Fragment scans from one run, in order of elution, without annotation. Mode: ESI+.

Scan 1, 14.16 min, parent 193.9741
strong (>30%): 59.050 108.962 130.017 135.044 142.978 152.948 170.959 170.973
medium (5-30%): 58.066 60.053 101.060 107.960 111.969 141.971 148.027
weak (<5%): 59.918

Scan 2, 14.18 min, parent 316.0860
strong (>30%): 82.066 206.049 316.086
medium (5-30%): 207.033 214.123 224.060 270.080 288.091
weak (<5%): 225.044 232.928 298.075

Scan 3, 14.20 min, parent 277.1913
strong (>30%): 82.066 214.123
medium (5-30%): 131.049 135.044 161.060 232.133
weak (<5%): 100.076 105.071 109.065 150.092 227.071 231.102 245.081

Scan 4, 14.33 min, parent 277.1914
strong (>30%): 82.066 214.123
medium (5-30%): 131.050 135.044 161.060 232.133
weak (<5%): 105.071 199.075 212.946 227.071 231.102 245.080 259.097

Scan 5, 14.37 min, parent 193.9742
strong (>30%): 108.962 130.017 135.044 152.947 170.959 170.974
medium (5-30%): 58.066 59.050 60.053 101.060 111.969 141.971 142.979 148.027 156.958
weak (<5%): 115.076 129.978 132.993

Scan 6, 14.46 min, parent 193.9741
strong (>30%): 59.050 108.961 130.017 135.044 170.959 170.973
medium (5-30%): 58.066 60.053 64.017 101.060 107.960 111.969 129.979 141.970 142.978 152.948
weak (<5%): 118.012 148.028

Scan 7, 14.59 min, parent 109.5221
strong (>30%): 87.005
medium (5-30%): 77.999 96.010
weak (<5%): 72.938 86.007 90.948

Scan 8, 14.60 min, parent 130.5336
strong (>30%): 87.005
medium (5-30%): 77.999 96.010 113.964
weak (<5%): 68.994 84.045 86.061 99.014 110.021 112.967

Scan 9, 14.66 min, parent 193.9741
strong (>30%): 59.050 108.961 130.017 135.044 152.948 170.958 170.973
medium (5-30%): 58.066 60.053 64.017 82.934 101.060 111.969 141.970 142.978 148.027
weak (<5%): 73.065 129.980

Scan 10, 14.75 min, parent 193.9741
strong (>30%): 59.050 108.962 130.017 135.044 170.958 170.973
medium (5-30%): 58.066 82.934 101.060 111.969 141.971 142.978 152.948
weak (<5%): 60.054 107.960 112.007 129.979 147.967

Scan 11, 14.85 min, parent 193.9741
strong (>30%): 59.050 108.962 130.017 135.044 142.978 170.958 170.973
medium (5-30%): 58.066 60.053 101.060 107.960 111.969 112.006 141.970 148.027 152.947 153.033
weak (<5%): 153.019

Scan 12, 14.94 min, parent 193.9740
strong (>30%): 130.017 135.044 170.959 170.973
medium (5-30%): 58.066 59.050 101.060 107.961 108.962 111.969 129.979 141.970 142.979 148.027 152.947
weak (<5%): 52.921 60.053 160.108

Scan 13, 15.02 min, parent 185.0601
strong (>30%): 84.960 143.997
medium (5-30%): 102.971 114.957 116.972 117.980 125.987 139.041 153.039 161.970 162.008 162.044
weak (<5%): 56.966 114.092 115.964 120.981 132.967 167.107

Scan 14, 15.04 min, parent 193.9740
strong (>30%): 59.050 108.962 130.017 135.044 141.971 142.978 152.947 170.958 170.973
medium (5-30%): 58.066 60.053 101.060 111.969 129.979 148.028 151.950
weak (<5%): 102.870 126.973

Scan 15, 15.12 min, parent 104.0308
strong (>30%): 58.066 87.045
medium (5-30%): 60.082 60.958 62.061 69.034 81.015 86.061 90.020
weak (<5%): 55.055 61.040 72.010 73.065 86.097

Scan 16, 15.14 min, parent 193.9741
strong (>30%): 59.050 108.961 130.017 135.044 142.979 152.948 170.958 170.973
medium (5-30%): 58.066 60.053 64.017 82.933 101.060 107.960 111.969 141.971 148.027 176.106

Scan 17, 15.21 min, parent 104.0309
strong (>30%): 58.066 86.061 87.045
medium (5-30%): 60.082 60.958 62.061 69.034 72.010 81.015 90.020
weak (<5%): 56.036 61.040 73.066 76.076 86.097

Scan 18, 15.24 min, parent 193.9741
strong (>30%): 59.050 108.961 130.017 135.044 141.971 152.948 170.958 170.973
medium (5-30%): 58.066 60.053 64.016 101.060 107.960 111.969 142.978 147.957 148.028
weak (<5%): 107.049

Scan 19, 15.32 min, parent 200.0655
strong (>30%): 128.951 146.962 158.962 168.044 176.972 177.049
medium (5-30%): 55.935 88.969 107.951 114.972 125.961 135.946 153.956 159.038 169.977
weak (<5%): 70.959 124.052 186.055

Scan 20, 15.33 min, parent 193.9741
strong (>30%): 130.017 135.044 170.958 170.973
medium (5-30%): 58.066 59.050 60.053 101.060 108.962 111.968 129.980 141.970 142.978 148.027 152.947
weak (<5%): 64.016 112.007 153.032

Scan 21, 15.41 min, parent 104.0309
strong (>30%): 58.066 86.061 87.045
medium (5-30%): 60.082 60.959 62.061 69.034 81.015 90.020
weak (<5%): 59.962 61.040 68.050 72.010 73.066 73.995 86.097

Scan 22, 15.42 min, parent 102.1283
strong (>30%): 56.966 79.019 88.024 102.128
medium (5-30%): 61.040 70.013 74.097
weak (<5%): 58.066 72.082 74.061 85.029 87.069 97.029

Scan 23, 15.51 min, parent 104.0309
strong (>30%): 58.066 87.045
medium (5-30%): 60.082 60.958 62.061 69.034 81.015 86.061 90.020
weak (<5%): 61.041 72.010 73.066 86.097

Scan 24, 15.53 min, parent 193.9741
strong (>30%): 59.050 108.961 130.017 135.044 152.948 170.958 170.973
medium (5-30%): 58.066 60.053 101.061 111.969 129.979 141.971 142.978 148.027 155.975
weak (<5%): 58.031

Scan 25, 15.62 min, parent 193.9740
strong (>30%): 59.050 108.961 130.017 135.044 152.947 170.959 170.973
medium (5-30%): 58.066 60.053 64.016 101.060 107.960 111.969 129.979 141.970 142.978 148.027
weak (<5%): 151.973

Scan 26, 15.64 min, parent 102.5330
strong (>30%): 56.966 79.018 88.024
medium (5-30%): 61.040 70.013 74.097
weak (<5%): 58.066 68.012 74.061 85.029 89.022

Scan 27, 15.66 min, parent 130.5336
strong (>30%): 87.005
medium (5-30%): 77.999 96.010 113.964
weak (<5%): 68.994 84.045 86.061 98.014 99.014 110.021 112.967

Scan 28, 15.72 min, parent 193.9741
strong (>30%): 59.050 130.017 135.044 152.947 170.958 170.973
medium (5-30%): 58.066 60.053 101.060 107.961 108.961 111.969 129.979 141.971 142.978
weak (<5%): 152.877

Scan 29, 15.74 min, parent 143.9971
strong (>30%): 79.019 84.960 88.024
medium (5-30%): 56.966 60.045 70.013 72.082 80.017 91.028 98.060 102.971
weak (<5%): 71.011 82.023 89.022 97.029 100.034 120.981 143.997

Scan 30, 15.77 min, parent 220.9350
strong (>30%): 90.977
medium (5-30%): 59.050 87.045
weak (<5%): 101.060 161.097

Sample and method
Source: Piper methysticum
Acquired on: Q Exactive
Sample: material: stem; strain: Honokane
Study: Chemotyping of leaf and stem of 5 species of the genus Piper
